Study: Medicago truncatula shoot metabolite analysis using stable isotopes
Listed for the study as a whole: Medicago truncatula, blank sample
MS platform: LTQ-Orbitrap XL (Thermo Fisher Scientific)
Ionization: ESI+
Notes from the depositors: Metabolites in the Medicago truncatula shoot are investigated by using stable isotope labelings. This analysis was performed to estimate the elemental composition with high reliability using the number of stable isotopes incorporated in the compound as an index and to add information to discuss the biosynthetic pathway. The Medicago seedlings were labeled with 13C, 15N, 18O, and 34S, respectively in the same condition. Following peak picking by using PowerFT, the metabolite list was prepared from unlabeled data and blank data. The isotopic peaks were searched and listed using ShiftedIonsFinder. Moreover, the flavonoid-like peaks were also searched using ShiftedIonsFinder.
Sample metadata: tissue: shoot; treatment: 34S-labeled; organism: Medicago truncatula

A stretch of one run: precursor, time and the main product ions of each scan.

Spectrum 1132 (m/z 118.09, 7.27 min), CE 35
71.97 (100)

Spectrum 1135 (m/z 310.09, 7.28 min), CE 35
164.04 (28), 181.08 (100), 235.07 (18), 292.14 (8)

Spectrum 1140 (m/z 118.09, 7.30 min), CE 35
72.01 (100)

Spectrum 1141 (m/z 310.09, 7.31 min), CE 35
164.08 (27), 181.03 (100), 235.14 (18), 292.17 (7)

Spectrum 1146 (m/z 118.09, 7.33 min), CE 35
71.92 (100)

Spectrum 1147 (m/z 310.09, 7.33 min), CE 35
164.03 (28), 181.05 (100), 235.10 (18), 292.23 (7)

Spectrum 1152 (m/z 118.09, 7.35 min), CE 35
72.00 (100)

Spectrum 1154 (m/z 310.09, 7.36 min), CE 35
164.02 (26), 181.08 (100), 235.09 (18), 292.03 (10)

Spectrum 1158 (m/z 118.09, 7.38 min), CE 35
71.98 (100)

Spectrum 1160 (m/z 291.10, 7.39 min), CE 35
129.07 (100), 140.15 (5), 149.13 (4), 175.17 (22), 185.10 (22), 187.17 (13), 189.08 (6), 201.20 (12), 205.12 (6), 217.01 (7), 219.20 (5), 228.39 (5), 229.43 (6), 230.31 (24), 231.08 (84), 241.25 (5), 245.03 (39), 246.11 (6), 247.19 (55), 255.23 (9), 259.29 (5), 260.55 (6), 261.29 (6), 263.08 (8), 273.08 (95), 274.16 (27), 275.45 (9), 291.11 (6)

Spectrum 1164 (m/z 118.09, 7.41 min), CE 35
71.98 (100)

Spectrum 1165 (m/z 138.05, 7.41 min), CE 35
73.03 (5), 81.06 (7), 91.43 (6), 92.15 (8), 94.08 (10), 95.12 (10), 96.01 (13), 96.99 (6), 100.19 (4), 106.11 (8), 110.19 (20), 112.89 (8), 115.08 (21), 117.00 (55), 120.00 (57), 121.12 (40), 123.91 (19), 126.09 (100), 128.65 (14), 130.17 (6), 134.91 (13), 138.05 (63)

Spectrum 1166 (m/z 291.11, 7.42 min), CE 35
115.11 (6), 129.01 (99), 159.10 (14), 175.14 (27), 185.18 (24), 187.05 (21), 201.07 (10), 213.16 (6), 217.16 (11), 230.21 (26), 231.12 (100), 234.21 (9), 244.97 (43), 247.02 (68), 248.11 (11), 249.28 (10), 255.25 (10), 259.23 (6), 260.41 (7), 261.25 (9), 262.42 (14), 263.21 (11), 272.19 (6), 273.12 (95), 274.31 (32), 275.32 (8), 276.35 (8), 282.34 (8)

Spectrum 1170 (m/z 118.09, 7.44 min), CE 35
71.98 (100)

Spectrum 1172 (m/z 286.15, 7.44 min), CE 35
107.02 (15), 185.27 (5), 268.89 (100)

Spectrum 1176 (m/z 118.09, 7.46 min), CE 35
71.96 (100)

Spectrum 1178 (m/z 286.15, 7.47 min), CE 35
107.03 (14), 268.95 (100)

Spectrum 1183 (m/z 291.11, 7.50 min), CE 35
129.02 (100), 158.21 (5), 161.02 (4), 171.08 (5), 175.23 (15), 185.17 (16), 186.96 (10), 189.24 (4), 201.10 (9), 205.00 (5), 213.13 (8), 229.09 (8), 230.07 (9), 231.11 (39), 245.07 (23), 247.07 (31), 248.29 (9), 249.30 (8), 250.10 (9), 255.10 (5), 261.21 (7), 267.96 (6), 272.32 (8), 273.15 (69), 274.19 (25), 275.37 (7)

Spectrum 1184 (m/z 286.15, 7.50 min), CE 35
106.99 (15), 268.94 (100)

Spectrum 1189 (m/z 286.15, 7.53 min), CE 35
107.10 (16), 268.98 (100)

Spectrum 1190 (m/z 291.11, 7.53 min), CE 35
128.98 (100), 159.13 (6), 171.20 (5), 175.15 (17), 185.05 (24), 187.00 (9), 201.05 (10), 204.92 (6), 206.13 (4), 213.18 (4), 218.82 (5), 228.17 (5), 229.06 (7), 230.07 (6), 231.09 (43), 234.10 (5), 245.02 (33), 247.06 (27), 248.10 (13), 249.13 (7), 250.06 (14), 254.97 (5), 259.09 (6), 261.02 (8), 262.59 (5), 273.09 (83), 274.27 (19), 275.31 (10)

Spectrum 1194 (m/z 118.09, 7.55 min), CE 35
71.96 (100)

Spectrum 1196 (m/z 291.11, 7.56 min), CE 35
129.11 (100), 159.19 (4), 161.22 (6), 175.22 (15), 185.11 (27), 187.12 (6), 201.24 (10), 205.16 (5), 217.18 (5), 225.19 (7), 229.03 (5), 230.12 (6), 231.00 (33), 245.06 (30), 247.16 (22), 248.08 (7), 249.01 (5), 249.97 (9), 255.25 (5), 256.15 (5), 261.36 (5), 273.07 (88), 274.34 (16), 275.36 (4), 277.14 (6), 291.39 (4)

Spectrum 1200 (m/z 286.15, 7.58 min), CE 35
107.07 (17), 268.42 (22), 269.07 (100)

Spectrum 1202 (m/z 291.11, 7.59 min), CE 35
129.11 (100), 163.24 (4), 175.18 (28), 185.12 (30), 187.06 (5), 201.14 (9), 203.04 (4), 217.21 (5), 227.44 (7), 229.20 (6), 231.06 (42), 233.01 (7), 241.30 (6), 245.07 (28), 247.03 (10), 248.02 (9), 249.11 (6), 250.08 (7), 255.15 (7), 256.13 (6), 261.09 (5), 262.79 (9), 273.05 (85), 274.18 (12), 275.26 (8), 277.08 (4), 291.30 (6)

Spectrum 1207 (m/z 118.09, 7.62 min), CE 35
71.99 (100)

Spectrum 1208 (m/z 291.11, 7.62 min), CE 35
129.06 (95), 158.99 (7), 170.95 (4), 175.20 (21), 185.09 (29), 187.11 (5), 201.12 (10), 203.07 (5), 213.19 (6), 219.17 (5), 224.65 (4), 229.12 (7), 231.17 (15), 235.16 (5), 245.11 (37), 247.12 (15), 248.21 (5), 249.43 (7), 250.19 (6), 255.09 (8), 260.71 (13), 263.13 (5), 273.03 (100), 274.09 (19), 275.23 (13), 277.32 (6), 282.25 (6)

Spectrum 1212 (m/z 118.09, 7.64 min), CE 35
71.96 (100)

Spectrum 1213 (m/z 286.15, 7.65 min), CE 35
107.00 (14), 268.95 (100)

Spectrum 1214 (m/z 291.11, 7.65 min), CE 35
129.13 (100), 145.12 (4), 171.09 (6), 175.22 (19), 185.15 (26), 193.08 (6), 201.23 (7), 205.17 (7), 207.25 (4), 217.02 (5), 219.31 (5), 229.17 (5), 230.99 (28), 239.17 (6), 245.09 (24), 247.01 (9), 248.32 (6), 250.06 (8), 261.10 (7), 262.74 (7), 272.38 (7), 273.18 (60), 274.25 (21), 275.41 (9), 276.37 (11), 277.26 (4)

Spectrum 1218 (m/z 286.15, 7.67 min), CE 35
107.06 (15), 268.46 (17), 269.15 (100)

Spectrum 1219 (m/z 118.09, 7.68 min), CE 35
71.98 (100)

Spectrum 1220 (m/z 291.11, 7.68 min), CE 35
126.98 (6), 129.05 (100), 175.18 (21), 185.06 (20), 201.03 (8), 208.21 (5), 229.10 (5), 231.01 (18), 244.74 (10), 245.35 (13), 246.39 (5), 248.13 (5), 248.94 (7), 249.91 (8), 261.06 (9), 262.62 (9), 273.12 (66), 274.22 (14), 277.31 (6), 281.66 (5)

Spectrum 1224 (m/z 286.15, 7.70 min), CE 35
107.00 (19), 268.45 (23), 269.12 (100)

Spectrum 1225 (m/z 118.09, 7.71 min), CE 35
71.96 (100)

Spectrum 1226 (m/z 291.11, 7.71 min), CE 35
128.99 (100), 144.28 (5), 175.21 (28), 185.12 (28), 191.14 (4), 201.09 (12), 231.11 (22), 232.14 (4), 244.99 (21), 247.16 (9), 249.21 (5), 250.05 (5), 254.94 (8), 261.14 (13), 262.29 (6), 263.15 (7), 272.99 (66), 274.16 (16), 275.23 (7), 276.40 (10), 291.21 (6)

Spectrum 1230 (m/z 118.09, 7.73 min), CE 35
71.96 (100)

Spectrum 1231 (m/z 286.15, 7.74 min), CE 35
107.03 (16), 268.27 (13), 268.98 (100)

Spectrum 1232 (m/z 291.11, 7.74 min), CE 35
129.09 (100), 144.09 (6), 175.23 (24), 185.07 (28), 201.11 (8), 217.05 (8), 231.14 (21), 232.03 (5), 245.11 (25), 247.20 (12), 249.36 (7), 250.14 (5), 255.02 (6), 260.78 (9), 262.15 (7), 262.97 (7), 270.36 (4), 272.27 (10), 273.06 (78), 274.18 (16), 275.34 (5), 277.27 (5)

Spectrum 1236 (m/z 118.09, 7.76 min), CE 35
71.95 (100)

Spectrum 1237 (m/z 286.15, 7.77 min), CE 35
107.09 (16), 268.40 (20), 269.04 (100)

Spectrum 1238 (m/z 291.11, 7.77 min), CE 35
129.12 (100), 175.17 (22), 185.16 (28), 201.15 (4), 213.22 (5), 229.11 (8), 230.96 (23), 245.17 (33), 247.22 (5), 248.20 (6), 250.03 (6), 256.14 (7), 261.20 (12), 263.24 (8), 272.40 (9), 273.20 (54), 274.27 (10), 275.26 (4), 282.19 (6)

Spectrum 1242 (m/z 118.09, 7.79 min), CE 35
71.98 (100)

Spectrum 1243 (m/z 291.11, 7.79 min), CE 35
129.09 (100), 158.89 (7), 175.17 (24), 185.14 (26), 217.06 (4), 229.11 (6), 231.19 (15), 232.33 (6), 245.03 (29), 247.17 (7), 248.22 (6), 249.24 (9), 249.92 (8), 255.24 (4), 256.24 (5), 261.16 (11), 263.25 (5), 272.44 (9), 273.13 (61), 274.31 (13), 275.47 (9), 277.29 (6)

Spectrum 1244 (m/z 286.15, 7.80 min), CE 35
107.09 (17), 268.41 (17), 269.13 (100)

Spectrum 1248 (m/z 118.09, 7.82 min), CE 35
71.98 (100)

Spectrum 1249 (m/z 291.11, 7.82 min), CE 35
129.09 (100), 161.15 (5), 175.09 (22), 185.13 (34), 189.13 (4), 191.24 (4), 193.00 (6), 201.12 (10), 217.11 (9), 229.27 (10), 231.15 (19), 233.22 (8), 245.05 (22), 247.18 (6), 249.60 (13), 255.16 (5), 259.26 (4), 260.92 (10), 261.62 (5), 263.06 (7), 272.39 (10), 273.11 (59), 274.17 (14), 276.28 (5)

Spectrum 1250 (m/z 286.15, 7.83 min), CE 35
107.05 (19), 268.37 (21), 268.99 (100)

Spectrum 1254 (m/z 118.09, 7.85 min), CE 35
71.97 (100)

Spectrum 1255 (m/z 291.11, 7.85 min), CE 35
129.08 (100), 157.18 (5), 175.25 (26), 185.13 (23), 201.15 (5), 229.15 (5), 231.08 (15), 245.06 (30), 246.97 (5), 249.48 (4), 261.17 (8), 262.65 (6), 273.00 (69), 274.19 (16), 276.23 (4), 277.15 (5), 282.03 (5)

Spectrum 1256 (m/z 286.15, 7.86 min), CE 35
107.05 (15), 268.92 (100)
